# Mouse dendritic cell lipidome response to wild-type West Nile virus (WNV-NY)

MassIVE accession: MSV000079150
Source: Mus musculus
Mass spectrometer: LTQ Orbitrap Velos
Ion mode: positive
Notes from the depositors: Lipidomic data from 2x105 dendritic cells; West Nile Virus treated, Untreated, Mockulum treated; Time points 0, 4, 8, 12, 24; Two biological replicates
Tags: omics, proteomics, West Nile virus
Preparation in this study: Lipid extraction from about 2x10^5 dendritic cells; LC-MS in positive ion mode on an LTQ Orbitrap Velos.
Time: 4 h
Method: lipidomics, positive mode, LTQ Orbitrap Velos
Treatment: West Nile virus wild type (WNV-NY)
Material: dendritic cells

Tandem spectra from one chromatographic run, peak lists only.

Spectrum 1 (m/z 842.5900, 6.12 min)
{549.9487, 7}
{553.3938, 16}
{575.6848, 8}
{735.2712, 11}
{757.4486, 9}
{785.4506, 30}
{799.1842, 11}
{806.3999, 15}
{807.5481, 18}
{823.9498, 36}
{825.0955, 100}
{826.0945, 23}
{827.2806, 12}
{834.1813, 17}

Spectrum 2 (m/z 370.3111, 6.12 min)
{100.9476, 6}
{116.9693, 47}
{128.9553, 8}
{138.9940, 38}
{148.9901, 7}
{173.9079, 6}
{195.0383, 100}
{327.0842, 7}
{328.0842, 25}
{361.9718, 10}

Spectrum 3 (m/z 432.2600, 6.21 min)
{98.9853, 25}
{102.1038, 1}
{133.0877, 3}
{168.0448, 1}
{208.9540, 4}
{209.9358, 1}
{210.9520, 5}
{245.0008, 4}
{331.1338, 85}
{387.1970, 100}
{414.0935, 2}
{419.1233, 3}

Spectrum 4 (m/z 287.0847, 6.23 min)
{97.0057, 5}
{98.9852, 8}
{111.0219, 3}
{125.0011, 6}
{160.9783, 9}
{162.9742, 4}
{177.0693, 100}
{222.9721, 3}
{224.9680, 9}
{226.2206, 3}
{244.2656, 8}
{245.2693, 7}
{269.1933, 5}
{287.0841, 33}

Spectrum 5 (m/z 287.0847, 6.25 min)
{177.0294, 61}
{187.1547, 6}
{198.0781, 6}
{223.0303, 7}
{226.2397, 13}
{227.2430, 12}
{229.2671, 8}
{231.0284, 6}
{241.1739, 12}
{242.1792, 6}
{244.2344, 12}
{258.9900, 24}
{269.1725, 100}
{277.7076, 9}

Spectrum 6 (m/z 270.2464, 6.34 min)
{95.0865, 82}
{97.1021, 40}
{109.1023, 72}
{111.1180, 37}
{121.1023, 22}
{123.1181, 41}
{135.1181, 44}
{137.1338, 27}
{207.2128, 57}
{217.1973, 47}
{225.2231, 45}
{235.2079, 62}
{253.2188, 100}
{270.2436, 57}

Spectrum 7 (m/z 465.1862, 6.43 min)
{223.0369, 1}
{329.1714, 2}
{331.1700, 3}
{374.3163, 1}
{377.0317, 2}
{387.2293, 63}
{388.0097, 1}
{405.3531, 3}
{407.2761, 4}
{409.1036, 44}
{420.3626, 3}
{433.1467, 100}
{447.4216, 7}
{448.1403, 3}

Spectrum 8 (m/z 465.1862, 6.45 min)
{331.2437, 5}
{337.2300, 1}
{377.2050, 1}
{387.2071, 53}
{405.2345, 2}
{409.1227, 34}
{411.4796, 1}
{419.4759, 2}
{421.0526, 1}
{433.1649, 100}
{434.2483, 2}
{447.1284, 10}
{448.0870, 5}
{456.4933, 5}

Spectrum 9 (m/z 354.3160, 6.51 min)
{103.0418, 100}
{175.1299, 25}
{197.1743, 4}
{267.0087, 16}
{268.9714, 4}
{270.0309, 3}
{281.2837, 6}
{294.1748, 6}
{299.1017, 3}
{309.1920, 13}
{319.3120, 5}
{325.1312, 4}
{336.1693, 8}
{337.2274, 34}

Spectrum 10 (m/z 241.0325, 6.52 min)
{95.0864, 70}
{97.0651, 38}
{97.1021, 42}
{107.0868, 47}
{109.1020, 50}
{121.1019, 72}
{123.1179, 100}
{135.1170, 43}
{153.1304, 33}
{185.1358, 50}
{191.1821, 39}
{223.1712, 34}
{223.2074, 98}
{241.0317, 71}

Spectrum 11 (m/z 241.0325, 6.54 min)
{109.1145, 13}
{153.8950, 11}
{163.1603, 8}
{171.0860, 10}
{173.1279, 12}
{177.2200, 11}
{181.1358, 17}
{191.2138, 39}
{199.1447, 9}
{205.2531, 15}
{209.2224, 75}
{213.2358, 18}
{223.1952, 100}
{224.1536, 6}

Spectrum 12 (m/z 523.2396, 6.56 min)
{256.7889, 4}
{344.3829, 4}
{367.9599, 8}
{462.1618, 7}
{463.4306, 4}
{465.3762, 5}
{480.1430, 12}
{481.2574, 30}
{486.1203, 9}
{494.1995, 20}
{495.3015, 5}
{505.0456, 100}
{506.1467, 33}
{514.3169, 21}

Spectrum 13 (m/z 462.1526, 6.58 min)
{331.2479, 5}
{359.9970, 4}
{367.3548, 4}
{380.2809, 4}
{381.3669, 5}
{399.0626, 13}
{417.3457, 8}
{427.0929, 10}
{434.4359, 5}
{442.5425, 4}
{444.1183, 18}
{445.1872, 100}
{451.8401, 5}
{453.4380, 22}

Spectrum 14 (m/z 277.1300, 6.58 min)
{98.9052, 33}
{149.0245, 100}
{165.8410, 34}
{190.8593, 35}
{207.1012, 57}
{217.1606, 45}
{221.1199, 72}
{235.1721, 46}
{249.2238, 69}

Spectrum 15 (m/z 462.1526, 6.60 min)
{282.1176, 7}
{289.0259, 6}
{346.0279, 7}
{374.2336, 6}
{377.1909, 7}
{378.0726, 6}
{406.3541, 7}
{417.3960, 7}
{424.1100, 8}
{429.8919, 14}
{444.1433, 40}
{445.1861, 100}
{452.7330, 10}
{453.7908, 24}

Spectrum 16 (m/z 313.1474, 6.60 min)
{106.8660, 30}
{179.1130, 29}
{202.9244, 44}
{255.8923, 56}
{271.1690, 100}
{300.9694, 44}
{301.7706, 26}

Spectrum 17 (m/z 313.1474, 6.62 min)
{91.0794, 13}
{147.1310, 17}
{205.0790, 38}
{211.1927, 13}
{213.1320, 13}
{239.0895, 19}
{253.2192, 34}
{257.2117, 17}
{263.1426, 23}
{267.2841, 20}
{268.1663, 13}
{277.2760, 22}
{281.1900, 14}
{295.1830, 100}

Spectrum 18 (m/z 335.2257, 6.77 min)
{148.9834, 16}
{163.1761, 9}
{205.1555, 33}
{223.1938, 28}
{233.1211, 13}
{236.1628, 8}
{271.1869, 14}
{272.1479, 8}
{275.3177, 9}
{276.0624, 13}
{303.3073, 16}
{307.3637, 12}
{317.2879, 100}
{318.0967, 30}

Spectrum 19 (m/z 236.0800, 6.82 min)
{97.9612, 10}
{143.9671, 15}
{156.9999, 15}
{191.0946, 11}
{194.0252, 33}
{212.8989, 12}
{219.0491, 100}

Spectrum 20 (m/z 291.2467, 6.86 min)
{127.1025, 4}
{133.1333, 5}
{151.1716, 21}
{175.1904, 5}
{179.1753, 14}
{191.1147, 5}
{193.1268, 9}
{217.2466, 5}
{231.1815, 6}
{235.2159, 7}
{245.2608, 6}
{263.1588, 7}
{273.2755, 100}
{274.1477, 6}

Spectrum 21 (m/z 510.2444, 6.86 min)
{149.0375, 1}
{158.9630, 1}
{248.2203, 1}
{264.9736, 1}
{313.1203, 1}
{331.0363, 1}
{331.1336, 38}
{369.1854, 8}
{377.0953, 15}
{387.1970, 69}
{409.1215, 20}
{433.1583, 100}
{447.1738, 3}
{465.1848, 89}

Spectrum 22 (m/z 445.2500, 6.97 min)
{257.2558, 2}
{274.8347, 2}
{332.7181, 3}
{340.9536, 3}
{347.2611, 2}
{375.2747, 2}
{381.2840, 2}
{385.1683, 3}
{404.2089, 4}
{426.2696, 2}
{427.4148, 15}
{429.0775, 100}
{436.1986, 7}
{436.8302, 11}

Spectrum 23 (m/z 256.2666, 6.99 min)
{144.1299, 29}
{169.1310, 7}
{173.1943, 5}
{180.0267, 6}
{183.0873, 7}
{200.1605, 6}
{201.1538, 12}
{203.7966, 6}
{214.2160, 9}
{220.2786, 13}
{221.1385, 15}
{224.2043, 30}
{238.1920, 97}
{239.2010, 100}

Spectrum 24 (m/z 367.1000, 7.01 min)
{175.0812, 15}
{233.1250, 5}
{251.2297, 6}
{267.1976, 4}
{304.0673, 7}
{308.2015, 6}
{309.0198, 100}
{311.2483, 4}
{319.2576, 6}
{321.3469, 5}
{323.1238, 4}
{340.1506, 36}
{349.2071, 48}
{350.1884, 18}

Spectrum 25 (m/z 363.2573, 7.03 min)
{148.9374, 34}
{155.2029, 7}
{241.2553, 39}
{247.1130, 100}
{251.1354, 14}
{265.1763, 26}
{303.3134, 7}
{305.2573, 13}
{307.2872, 18}
{318.1126, 12}
{327.3301, 14}
{345.2025, 50}
{346.1910, 42}
{354.1041, 7}

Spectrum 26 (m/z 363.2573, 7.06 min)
{99.1217, 45}
{149.0588, 25}
{177.0357, 22}
{241.2437, 55}
{247.1596, 100}
{265.1385, 13}
{279.2943, 9}
{291.1505, 11}
{305.1855, 11}
{307.2347, 22}
{316.8514, 25}
{318.9145, 33}
{335.1584, 10}
{345.1657, 91}

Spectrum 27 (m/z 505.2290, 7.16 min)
{120.9079, 44}
{137.0207, 22}
{213.0812, 22}
{257.2308, 27}
{355.2461, 40}
{403.2017, 62}
{417.1649, 29}
{447.1508, 42}
{461.1968, 64}
{461.9574, 30}
{482.8723, 34}
{486.5655, 88}
{487.4026, 100}
{488.1197, 77}

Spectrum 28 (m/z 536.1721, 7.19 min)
{149.0464, 62}
{167.0573, 24}
{221.0867, 10}
{223.0660, 9}
{225.0453, 9}
{239.0978, 9}
{281.0536, 48}
{299.0645, 100}
{326.9693, 7}
{341.0202, 5}
{344.9795, 33}
{359.0318, 15}
{415.0404, 18}
{533.6520, 3}

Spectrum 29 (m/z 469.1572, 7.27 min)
{255.1099, 19}
{281.2501, 19}
{365.1519, 26}
{404.2844, 29}
{409.4039, 32}
{413.1181, 36}
{423.3874, 43}
{425.0956, 25}
{427.2455, 19}
{447.7850, 45}
{450.9809, 100}
{452.2381, 89}
{460.1906, 22}
{460.8214, 34}

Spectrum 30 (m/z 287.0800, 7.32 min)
{97.0062, 4}
{98.9851, 3}
{111.0216, 2}
{125.0011, 8}
{160.9782, 10}
{162.9749, 5}
{177.0694, 100}
{222.9714, 7}
{224.9678, 13}
{244.2659, 13}
{245.2694, 8}
{269.1561, 3}
{269.1925, 8}
{287.0840, 90}

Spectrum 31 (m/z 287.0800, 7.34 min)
{177.1039, 61}
{178.1538, 10}
{185.1685, 9}
{187.0874, 11}
{215.1451, 5}
{224.9796, 9}
{231.0209, 5}
{243.1602, 6}
{245.1414, 45}
{255.2440, 13}
{259.1988, 8}
{269.1125, 100}
{269.9695, 5}
{278.0701, 6}

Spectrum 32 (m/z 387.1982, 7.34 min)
{101.0606, 5}
{127.8539, 2}
{128.9541, 2}
{130.0870, 2}
{152.0266, 2}
{175.0170, 38}
{227.0491, 3}
{231.0803, 20}
{235.7604, 2}
{243.2045, 2}
{244.0167, 2}
{275.0708, 17}
{331.1337, 100}
{387.2038, 4}

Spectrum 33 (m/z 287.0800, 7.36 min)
{175.1554, 10}
{177.0787, 77}
{187.2244, 9}
{217.1817, 10}
{225.0282, 25}
{227.2874, 19}
{231.1032, 9}
{243.1910, 16}
{245.2279, 80}
{255.1252, 11}
{259.1663, 11}
{268.3027, 8}
{269.1228, 100}
{269.7747, 24}

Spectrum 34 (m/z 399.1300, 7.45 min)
{100.9936, 2}
{199.1523, 18}
{213.0688, 5}
{255.0966, 4}
{296.8324, 3}
{299.2111, 100}
{312.2878, 3}
{327.1704, 4}
{335.1183, 3}
{339.2271, 2}
{343.3123, 5}
{354.1392, 4}
{381.3891, 10}
{391.3548, 2}

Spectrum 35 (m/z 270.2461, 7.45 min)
{95.0866, 59}
{97.1021, 71}
{109.1022, 52}
{111.1180, 58}
{121.1023, 24}
{123.1181, 38}
{137.1339, 36}
{207.2129, 49}
{217.1972, 81}
{225.2233, 92}
{229.9256, 24}
{235.2076, 70}
{253.2188, 100}
{270.2434, 84}

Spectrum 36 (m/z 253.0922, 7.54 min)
{133.1080, 9}
{136.9836, 8}
{169.0676, 9}
{174.9977, 8}
{176.9349, 23}
{179.1270, 9}
{193.0739, 23}
{197.1471, 34}
{207.1410, 9}
{211.0340, 8}
{217.2635, 38}
{221.2141, 8}
{225.1959, 8}
{235.1819, 100}

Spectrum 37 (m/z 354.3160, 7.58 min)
{96.9892, 3}
{98.9871, 3}
{103.0765, 100}
{142.9297, 4}
{163.1338, 4}
{213.2107, 4}
{219.8690, 4}
{222.0930, 3}
{267.0011, 6}
{285.0127, 43}
{295.3106, 4}
{330.9258, 6}
{348.6541, 4}

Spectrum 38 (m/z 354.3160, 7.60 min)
{175.0492, 79}
{203.0420, 7}
{267.0478, 67}
{268.2650, 5}
{270.1877, 7}
{285.0690, 10}
{294.0930, 11}
{309.2577, 22}
{311.1639, 6}
{321.9142, 5}
{333.7674, 5}
{336.2635, 50}
{337.2145, 100}
{339.0841, 16}

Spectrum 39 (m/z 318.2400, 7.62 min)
{157.0630, 6}
{185.0361, 7}
{212.1992, 8}
{246.2133, 6}
{258.2544, 7}
{259.1966, 12}
{260.1780, 6}
{273.8822, 7}
{277.0117, 7}
{291.8321, 9}
{296.2285, 9}
{300.0594, 74}
{300.9876, 100}
{301.7352, 7}

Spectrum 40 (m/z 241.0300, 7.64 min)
{128.9624, 7}
{163.1118, 6}
{173.1140, 7}
{181.1752, 36}
{185.1515, 3}
{190.1251, 3}
{191.2326, 17}
{195.1960, 10}
{196.2043, 3}
{198.1368, 5}
{205.2515, 37}
{209.2089, 60}
{213.2054, 48}
{223.1787, 100}

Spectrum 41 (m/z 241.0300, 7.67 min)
{135.0207, 11}
{139.1026, 7}
{143.1455, 10}
{162.9743, 7}
{169.0677, 9}
{173.0172, 13}
{181.1473, 11}
{185.0926, 11}
{191.1962, 10}
{205.2165, 30}
{209.1617, 48}
{213.1685, 8}
{223.1967, 100}
{224.1444, 13}

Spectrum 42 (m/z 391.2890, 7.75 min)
{113.1053, 37}
{148.9317, 100}
{166.9486, 14}
{261.0246, 16}
{279.0885, 98}
{307.9823, 7}
{317.2508, 4}
{331.1736, 8}
{335.0352, 4}
{347.9033, 3}
{356.2299, 4}
{365.0310, 3}
{373.2806, 15}
{374.1724, 10}

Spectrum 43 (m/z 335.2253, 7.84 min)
{149.1881, 15}
{205.0183, 66}
{223.1480, 52}
{227.1293, 12}
{233.2348, 12}
{252.9959, 12}
{271.1947, 10}
{290.3497, 13}
{290.9646, 11}
{294.0514, 15}
{307.9966, 11}
{317.2336, 100}
{318.0286, 11}
{319.0179, 12}

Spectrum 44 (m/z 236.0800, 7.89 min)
{96.0591, 22}
{154.8284, 20}
{158.0053, 36}
{160.1985, 29}
{194.0259, 65}
{210.9198, 55}
{219.0488, 100}
{236.0839, 81}

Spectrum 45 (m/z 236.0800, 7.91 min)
{108.1032, 4}
{124.1616, 3}
{154.1895, 3}
{176.9423, 2}
{192.1279, 7}
{193.1263, 2}
{195.0258, 60}
{203.0543, 6}
{204.0228, 6}
{209.8353, 3}
{218.0463, 30}
{219.1179, 100}
{220.1363, 11}

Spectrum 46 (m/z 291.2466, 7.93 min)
{124.0454, 6}
{128.1620, 7}
{150.9959, 11}
{167.1080, 5}
{178.9864, 13}
{193.1353, 11}
{197.0835, 6}
{207.2035, 5}
{221.0203, 5}
{240.0584, 4}
{245.1543, 10}
{255.0978, 16}
{273.2148, 100}
{274.2831, 18}

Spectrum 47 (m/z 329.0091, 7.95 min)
{175.0690, 8}
{177.0564, 5}
{187.1736, 6}
{215.2532, 3}
{229.1775, 3}
{251.0179, 46}
{252.9353, 100}
{255.0510, 2}
{268.2935, 15}
{269.1117, 4}
{283.2393, 2}
{299.2329, 2}
{301.2061, 2}
{311.2817, 13}

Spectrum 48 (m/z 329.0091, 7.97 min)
{99.0410, 2}
{174.9739, 9}
{176.9980, 4}
{187.1672, 12}
{189.1084, 2}
{215.1782, 3}
{227.2018, 2}
{251.0005, 44}
{252.9742, 100}
{253.8539, 2}
{268.2264, 16}
{269.2198, 6}
{311.2606, 12}
{312.3548, 4}

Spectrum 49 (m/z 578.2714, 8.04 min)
{127.9710, 8}
{369.1398, 11}
{387.1888, 3}
{456.3574, 2}
{520.2163, 13}
{521.0939, 3}
{522.2966, 32}
{534.0202, 5}
{534.8176, 2}
{560.2476, 100}
{561.3481, 29}
{561.9507, 4}
{568.7828, 3}
{569.6129, 3}

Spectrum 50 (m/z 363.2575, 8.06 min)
{99.1347, 26}
{139.0380, 9}
{149.0277, 48}
{177.0481, 12}
{241.2344, 19}
{247.0907, 100}
{265.2816, 27}
{279.1071, 18}
{280.2307, 10}
{291.3354, 12}
{307.2068, 10}
{319.0753, 13}
{345.1709, 56}
{346.0057, 14}

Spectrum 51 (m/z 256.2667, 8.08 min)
{102.1089, 34}
{141.1091, 32}
{144.1674, 23}
{187.0703, 31}
{195.9966, 25}
{199.7650, 21}
{203.2347, 24}
{210.1330, 34}
{212.8744, 39}
{221.2111, 27}
{223.2006, 22}
{238.2314, 100}
{239.1745, 68}
{240.0126, 29}

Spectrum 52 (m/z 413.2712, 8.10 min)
{185.1398, 11}
{255.2111, 13}
{297.0946, 15}
{301.2328, 23}
{340.1761, 11}
{341.0933, 30}
{345.2986, 12}
{351.2386, 11}
{353.3603, 12}
{355.2734, 18}
{371.2635, 20}
{381.1855, 21}
{395.3321, 100}
{396.2987, 37}

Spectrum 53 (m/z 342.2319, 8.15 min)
{137.1094, 8}
{166.9302, 12}
{212.1066, 15}
{250.2056, 12}
{254.0580, 20}
{267.2552, 19}
{282.1465, 22}
{283.0961, 8}
{297.0910, 44}
{300.2083, 10}
{306.3243, 8}
{314.2593, 12}
{324.1622, 83}
{325.2560, 100}

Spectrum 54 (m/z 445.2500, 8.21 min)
{281.7251, 2}
{341.0160, 14}
{361.0536, 3}
{400.1887, 2}
{401.0447, 3}
{410.1964, 2}
{413.4016, 5}
{427.1062, 16}
{427.9914, 16}
{429.0642, 100}
{430.1097, 5}
{432.3387, 3}
{437.3433, 2}
{442.7074, 3}

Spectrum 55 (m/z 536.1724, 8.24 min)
{93.0180, 4}
{149.0464, 48}
{167.0572, 16}
{221.0859, 11}
{223.0669, 12}
{239.0973, 6}
{281.0542, 53}
{299.0649, 100}
{326.9688, 5}
{336.2695, 4}
{341.0216, 8}
{344.9789, 21}
{359.0314, 11}
{415.0410, 48}

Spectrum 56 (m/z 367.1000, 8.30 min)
{175.1261, 7}
{211.0923, 3}
{233.1390, 4}
{279.1854, 4}
{280.9040, 2}
{304.2318, 4}
{307.2550, 5}
{309.0218, 100}
{322.0602, 4}
{322.8889, 6}
{338.6632, 4}
{340.0206, 33}
{349.2467, 27}
{350.3433, 6}

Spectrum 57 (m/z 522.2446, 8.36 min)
{303.2752, 36}
{344.8864, 8}
{409.1865, 8}
{437.1557, 7}
{449.2749, 10}
{477.4686, 10}
{478.2794, 9}
{480.2791, 17}
{490.4044, 14}
{504.0244, 58}
{505.1649, 100}
{506.1480, 7}
{509.4924, 11}
{514.0604, 10}

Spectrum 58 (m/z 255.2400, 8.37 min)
{95.0863, 52}
{97.1023, 56}
{109.1025, 92}
{121.1022, 43}
{123.1185, 66}
{135.1179, 93}
{137.1342, 57}
{149.1335, 48}
{158.0036, 34}
{163.1496, 44}
{193.9991, 33}
{205.1975, 100}
{223.2075, 91}
{237.1852, 68}

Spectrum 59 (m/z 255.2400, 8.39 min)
{135.0978, 6}
{149.1207, 5}
{167.0942, 5}
{177.0351, 4}
{195.1010, 5}
{205.1034, 21}
{209.1177, 5}
{213.1019, 5}
{219.2166, 14}
{223.2640, 55}
{227.1162, 9}
{228.1156, 7}
{237.1660, 100}
{238.0783, 20}

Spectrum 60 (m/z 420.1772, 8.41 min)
{127.1423, 4}
{276.2040, 4}
{285.2330, 4}
{312.9288, 17}
{332.1887, 3}
{342.9884, 18}
{357.3329, 4}
{361.0452, 4}
{385.2939, 8}
{402.0912, 28}
{403.1779, 100}
{404.0538, 5}
{411.1273, 3}
{414.7762, 3}
